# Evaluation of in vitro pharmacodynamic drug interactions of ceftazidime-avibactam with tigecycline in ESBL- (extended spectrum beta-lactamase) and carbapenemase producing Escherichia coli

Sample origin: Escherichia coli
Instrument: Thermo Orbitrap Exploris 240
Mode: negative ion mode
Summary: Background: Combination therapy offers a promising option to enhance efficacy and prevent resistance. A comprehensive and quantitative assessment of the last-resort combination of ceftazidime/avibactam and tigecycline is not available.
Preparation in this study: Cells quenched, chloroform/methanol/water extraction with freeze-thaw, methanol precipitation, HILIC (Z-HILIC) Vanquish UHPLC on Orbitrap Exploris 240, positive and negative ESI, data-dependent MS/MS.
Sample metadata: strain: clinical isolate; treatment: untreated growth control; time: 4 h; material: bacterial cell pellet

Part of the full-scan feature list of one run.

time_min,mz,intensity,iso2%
5.06,65.0146,2.5e5,-
5.06,106.0412,2.2e5,-
5.06,295.2643,1.1e5,-
5.07,141.0170,1.5e6,-
5.08,330.1858,1.5e5,-
5.08,346.1598,7.8e4,-
5.14,132.8680,7.1e5,-
5.15,243.0623,1.8e5,-
5.16,61.0183,2.1e6,-
5.16,73.0295,7.3e5,-
5.16,168.8364,5.1e5,-
5.22,219.1077,8.0e5,-
5.22,319.0605,9.6e4,-
5.22,316.0788,9.1e4,-
5.22,233.0925,8.8e4,-
5.22,313.9311,8.5e4,-
5.22,218.1038,7.6e4,-
5.23,61.0181,2.1e6,-
5.23,136.1013,8.5e5,-
5.23,235.0816,3.3e5,-
5.23,297.1983,3.1e5,-
5.23,343.1660,2.2e5,-
5.23,313.1723,1.6e5,-
5.23,212.0905,1.4e5,-
5.23,235.9536,1.3e5,-
5.24,279.1162,2.7e5,16
5.24,290.1812,1.2e5,-
5.24,179.0383,1.2e5,-
5.24,311.0699,9.0e4,-
5.24,228.0645,7.5e4,-
5.24,295.0938,7.2e4,-
5.25,137.1081,1.8e5,-
5.25,357.2074,1.2e5,20
5.25,137.1258,1.0e5,-
5.28,164.0580,1.9e5,-
5.28,282.2520,9.6e4,-
5.29,73.0296,6.1e5,-
5.30,179.0383,1.1e5,-
5.31,61.0181,2.1e6,-
5.32,132.8680,7.7e5,-
5.33,61.0183,2.0e6,-
5.34,73.0295,6.6e5,-
5.34,60.0180,1.1e5,-
5.35,141.0170,1.6e6,-
5.35,132.8680,7.6e5,-
5.36,61.0181,2.1e6,-
5.37,89.0245,3.5e5,-
5.41,197.8523,1.4e6,-
5.41,136.8633,2.0e5,-
5.41,182.9216,1.1e5,-
5.43,201.0256,1.6e6,-
5.43,195.8553,1.2e6,-
5.43,180.9237,2.6e5,-
5.43,224.8712,1.1e5,-
5.45,89.0245,3.2e5,-
5.46,156.9910,4.5e5,-
5.47,170.0920,1.4e6,-
5.47,65.0146,2.3e5,-
5.48,195.8553,1.4e6,-
5.49,61.0181,2.1e6,-
5.49,170.8334,1.3e6,-
5.49,168.8364,8.8e5,-
5.49,132.8680,8.1e5,-
5.49,172.8304,6.4e5,19
5.49,73.0295,6.0e5,-
5.49,199.8493,3.9e5,69
5.49,136.8633,1.9e5,-
5.49,222.8743,1.4e5,-
5.49,242.0784,1.2e5,-
5.49,176.8263,1.1e5,-
5.50,197.8523,1.5e6,-
5.51,227.1402,1.5e5,-
5.52,106.0412,3.2e5,-
5.52,199.8512,2.4e5,-
5.52,176.8270,8.2e4,-
5.53,156.9910,4.6e5,-
5.55,209.9492,1.5e5,22
5.56,61.0182,2.0e6,-
5.56,73.0296,5.7e5,-
5.59,73.0295,5.7e5,-
5.59,179.0383,1.0e5,-
5.60,136.8633,2.3e5,-
5.62,170.8334,1.3e6,-
5.63,198.8533,1.0e5,-
5.63,176.8266,9.2e4,-
5.64,170.0920,9.9e5,-
5.64,73.0295,5.5e5,-
5.64,212.0905,7.5e4,-
5.65,136.1076,1.2e5,-
5.66,235.0816,3.2e5,-
5.66,270.9715,1.5e5,-
5.66,357.2073,1.3e5,-
5.66,295.0938,9.0e4,-
5.68,61.0181,2.2e6,-
5.68,219.1077,7.7e5,-
5.68,222.0822,2.6e5,-
5.68,297.1983,2.2e5,-
5.68,313.1724,1.2e5,-
5.68,319.0605,9.7e4,-
5.68,274.9662,7.9e4,-
5.69,130.0875,1.8e6,-
5.69,136.1013,7.0e5,-
5.69,279.1162,3.2e5,14
5.69,174.8292,2.8e5,-
5.70,170.8334,1.3e6,16
5.70,343.1660,1.5e5,-
5.71,156.9910,4.5e5,-
5.71,272.9684,2.1e5,-
5.72,136.8633,2.2e5,-
5.72,179.0383,1.1e5,-
5.73,137.1269,9.3e4,-
5.73,162.9401,9.1e4,-
5.74,73.0295,5.3e5,-
5.75,89.0245,4.0e5,-
5.78,132.8680,8.7e5,-
5.78,73.0296,5.2e5,-
5.80,136.8634,2.2e5,-
5.81,61.0181,2.0e6,-
5.81,201.0256,2.0e6,-
5.81,154.0578,4.2e5,-
5.81,283.0286,8.8e4,-
5.82,61.0182,2.0e6,-
5.82,240.9697,6.1e5,55
5.83,141.0170,1.7e6,-
5.83,83.0251,3.7e5,-
5.83,244.9654,2.2e5,-
5.84,201.0257,2.1e6,-
5.84,61.0181,2.1e6,-
5.85,180.9237,4.1e5,42
5.86,89.0245,5.4e5,-
5.87,61.0183,1.9e6,-
5.88,132.8680,1.1e6,-
5.88,170.0920,8.1e5,-
5.88,223.7985,3.4e5,-
5.89,61.0181,1.9e6,-
5.89,202.0291,1.3e5,-
5.90,221.8006,2.8e5,-
5.90,147.0664,1.1e5,-
5.90,179.0382,9.9e4,-
5.91,136.8633,2.7e5,-
5.93,132.8680,1.1e6,-
5.93,225.7960,1.8e5,-
5.94,73.0295,4.7e5,-
5.95,61.0181,1.9e6,-
5.95,89.0245,7.0e5,-
5.96,75.0088,1.3e5,-
5.97,201.0256,2.2e6,-
5.97,134.8662,2.8e5,-
5.98,176.0929,2.2e6,1
5.98,162.0773,1.0e5,-
5.99,73.0295,4.5e5,-
5.99,83.0251,3.6e5,-
6.00,134.8651,5.5e5,-
6.00,136.8633,2.7e5,-
6.00,102.0561,2.0e5,-
6.01,235.9737,3.5e5,-
6.02,132.8680,1.1e6,-
6.02,234.9759,3.0e5,-
6.03,61.0181,2.0e6,-
6.03,141.0170,1.7e6,-
6.03,217.0031,5.5e5,-
6.03,73.0295,4.7e5,-
6.03,203.0232,3.0e5,-
6.03,360.1192,9.7e4,-
6.04,187.1090,7.7e4,-
6.05,202.0264,2.7e5,-
6.05,236.9714,1.3e5,-
6.05,231.9786,9.1e4,-
6.09,80.9168,2.1e5,-
6.10,78.9189,2.9e5,-
6.10,187.0100,1.5e5,-
6.10,267.7480,8.8e4,-
6.11,176.8261,1.7e5,-
6.11,162.9401,9.1e4,-
6.12,156.9910,5.7e5,-
6.13,73.0295,4.8e5,-
6.13,78.9189,4.2e5,-
6.14,61.0181,2.2e6,-
6.14,222.7648,1.1e6,-
6.14,241.8022,1.0e6,87
6.14,239.8047,7.0e5,-
6.14,256.7352,6.0e5,-
6.14,220.7669,4.8e5,-
6.14,80.9169,4.6e5,-
6.14,304.6802,3.1e5,75
6.14,287.7496,2.6e5,-
6.14,302.6825,2.5e5,-
6.14,285.7519,2.5e5,-
6.14,289.7475,1.1e5,-
6.14,165.8945,9.4e4,-
6.14,308.6762,8.8e4,-
6.14,283.7542,8.4e4,-
6.14,300.6847,8.2e4,-
6.16,212.7858,1.8e6,-
6.16,258.7328,1.7e6,109
6.16,218.7782,1.1e6,37
6.16,262.7282,1.1e6,34
6.16,224.7629,8.6e5,-
6.16,245.7982,2.7e5,-
6.16,148.0438,2.4e5,-
